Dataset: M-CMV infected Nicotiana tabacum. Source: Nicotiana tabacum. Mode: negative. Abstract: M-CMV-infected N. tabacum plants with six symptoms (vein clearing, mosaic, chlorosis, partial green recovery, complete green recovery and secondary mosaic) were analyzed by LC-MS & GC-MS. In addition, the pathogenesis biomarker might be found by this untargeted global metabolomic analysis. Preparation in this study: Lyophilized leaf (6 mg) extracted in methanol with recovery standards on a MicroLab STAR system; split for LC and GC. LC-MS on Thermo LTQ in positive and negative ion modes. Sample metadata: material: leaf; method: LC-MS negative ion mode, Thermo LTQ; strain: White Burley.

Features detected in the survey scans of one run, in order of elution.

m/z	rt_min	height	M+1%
683.1	5.59	2.1e3	-
769.4	5.59	1.5e3	-
642.8	5.59	1.5e3	-
352.5	5.60	6.7e3	-
496.5	5.60	5.9e3	-
393.7	5.60	3.5e3	-
505.4	5.60	2.4e3	-
665.2	5.60	1.9e3	-
722.7	5.60	1.7e3	-
738.7	5.61	6.1e3	58
372.6	5.61	5.5e3	-
741.5	5.61	4.7e3	-
429.1	5.61	4.5e3	-
321.5	5.61	4.3e3	-
689.2	5.61	2.9e3	-
579.4	5.61	2.9e3	-
278.5	5.61	2.8e3	-
733.7	5.61	2.4e3	-
354.3	5.61	2.1e3	-
883.6	5.61	1.9e3	-
551.4	5.61	1.7e3	-
950.5	5.61	1.7e3	-
547.5	5.61	1.5e3	-
692.7	5.61	1.3e3	-
592.2	5.62	7.1e3	-
651.7	5.62	5.5e3	-
613.4	5.62	3.9e3	-
614.5	5.62	3.8e3	-
863.8	5.62	3.1e3	-
888.3	5.62	2.3e3	-
483.6	5.62	1.2e3	-
491.3	5.62	1.0e3	-
907.7	5.62	9.9e2	-
233.3	5.62	9.6e2	-
489.5	5.62	6.0e3	-
563.7	5.62	6.0e3	-
464.6	5.62	4.3e3	43
160.2	5.62	3.2e3	-
666.3	5.62	2.6e3	-
132.1	5.62	2.5e3	-
588.6	5.62	2.5e3	-
695.1	5.62	2.2e3	-
553.5	5.62	2.0e3	-
701.7	5.62	2.0e3	-
383.4	5.62	2.0e3	-
111.0	5.62	1.9e3	-
538.7	5.62	1.8e3	-
618.8	5.62	1.7e3	-
807.5	5.62	1.6e3	-
250.5	5.62	1.5e3	-
263.4	5.63	6.6e3	-
650.9	5.63	6.5e3	-
858.9	5.63	5.9e3	-
658.1	5.63	4.5e3	-
667.0	5.63	4.1e3	-
779.4	5.63	3.7e3	-
909.8	5.63	3.3e3	-
462.5	5.63	2.3e3	-
810.1	5.63	1.8e3	-
639.7	5.63	1.8e3	-
871.6	5.63	1.8e3	-
251.3	5.63	1.4e3	-
310.5	5.63	1.1e3	-
725.8	5.63	1.1e3	-
519.6	5.64	7.1e3	-
327.4	5.64	5.2e3	-
887.4	5.64	5.0e3	-
461.6	5.64	3.5e3	-
855.7	5.64	3.3e3	-
742.2	5.64	3.2e3	-
686.9	5.64	3.1e3	-
511.6	5.64	2.7e3	-
467.4	5.64	1.8e3	-
451.5	5.64	1.4e3	-
195.2	5.64	1.4e3	-
395.8	5.65	6.1e3	-
856.9	5.65	5.3e3	-
688.9	5.65	5.2e3	-
341.5	5.65	4.9e3	-
887.0	5.65	4.6e3	-
829.4	5.65	4.2e3	-
443.5	5.65	3.8e3	-
740.7	5.65	3.2e3	-
778.6	5.65	2.3e3	-
587.7	5.65	1.9e3	-
207.2	5.65	1.7e3	-
917.7	5.65	1.7e3	-
856.4	5.65	4.6e3	-
553.1	5.65	2.8e3	-
415.1	5.65	2.6e3	-
755.7	5.65	2.5e3	-
94.1	5.65	2.2e3	-
501.6	5.65	2.1e3	-
727.7	5.66	6.0e3	49
374.7	5.66	5.8e3	-
664.8	5.66	4.6e3	48
420.7	5.66	4.0e3	41
200.2	5.66	3.4e3	-
871.0	5.66	2.8e3	62
811.4	5.66	2.7e3	-
363.5	5.66	2.6e3	-
535.5	5.66	2.5e3	-
868.7	5.66	2.3e3	-
627.5	5.66	2.1e3	-
902.8	5.66	2.0e3	-
877.8	5.66	1.8e3	-
547.6	5.66	1.6e3	-
675.0	5.67	6.6e3	-
381.5	5.67	5.1e3	-
291.4	5.67	4.0e3	-
463.7	5.67	3.8e3	-
507.7	5.67	3.5e3	-
314.4	5.67	3.4e3	-
723.6	5.67	2.7e3	-
371.0	5.67	2.6e3	-
315.4	5.67	2.2e3	-
904.7	5.67	1.7e3	-
971.7	5.67	1.3e3	-
918.8	5.67	1.0e3	-
307.5	5.67	6.8e3	-
463.4	5.67	5.3e3	-
953.5	5.67	4.1e3	-
691.2	5.67	3.8e3	-
378.9	5.67	3.7e3	-
668.8	5.67	2.9e3	-
739.5	5.67	2.6e3	-
681.5	5.67	2.5e3	-
767.8	5.67	2.2e3	-
235.3	5.67	2.0e3	-
90.0	5.67	1.8e3	-
619.9	5.67	1.6e3	-
847.6	5.67	1.4e3	-
675.8	5.68	5.4e3	-
328.7	5.68	4.1e3	-
432.9	5.68	2.8e3	-
765.0	5.68	2.4e3	-
707.3	5.68	2.1e3	-
862.6	5.68	1.9e3	-
931.5	5.68	1.0e3	-
485.5	5.69	4.5e3	-
667.9	5.69	3.7e3	-
956.0	5.69	3.3e3	-
794.5	5.69	3.0e3	-
482.6	5.69	1.6e3	-
641.8	5.69	1.5e3	-
806.6	5.69	1.5e3	-
807.5	5.69	1.3e3	-
700.0	5.69	1.2e3	-
813.8	5.69	4.2e3	-
838.3	5.69	2.7e3	-
952.9	5.69	2.5e3	-
493.6	5.69	2.4e3	-
573.6	5.69	1.8e3	-
390.5	5.69	1.7e3	-
753.6	5.69	1.7e3	-
251.4	5.69	1.5e3	-
891.4	5.69	1.4e3	-
731.7	5.70	6.6e3	-
803.7	5.70	3.2e3	-
554.7	5.70	2.6e3	-
581.5	5.70	2.5e3	-
188.2	5.70	1.8e3	-
972.6	5.70	1.8e3	-
735.2	5.70	9.2e2	-
839.6	5.71	5.7e3	61
909.8	5.71	4.9e3	-
822.8	5.71	4.3e3	-
690.7	5.71	3.8e3	-
729.9	5.71	2.5e3	-
211.2	5.71	2.2e3	-
695.7	5.71	2.0e3	-
911.6	5.71	2.0e3	-
228.4	5.71	1.7e3	-
944.5	5.71	1.6e3	-
979.3	5.71	1.6e3	-
814.3	5.72	5.4e3	-
710.7	5.72	5.2e3	-
871.5	5.72	3.2e3	-
739.8	5.72	3.0e3	-
855.4	5.72	2.7e3	-
465.3	5.72	2.6e3	-
890.6	5.72	2.4e3	-
212.2	5.72	1.2e3	-
622.9	5.72	4.2e3	30
389.2	5.72	4.1e3	-
701.9	5.72	2.4e3	-
703.1	5.72	2.2e3	-
197.2	5.72	2.2e3	-
655.6	5.73	5.4e3	-
721.8	5.73	5.3e3	-
372.7	5.73	4.5e3	-
146.1	5.73	3.5e3	-
657.7	5.73	3.2e3	-
870.5	5.73	2.9e3	-
374.3	5.73	2.9e3	-
859.4	5.73	2.5e3	-
983.6	5.73	2.4e3	-
684.5	5.73	1.8e3	-
289.3	5.73	9.2e2	-
448.6	5.74	6.6e3	-
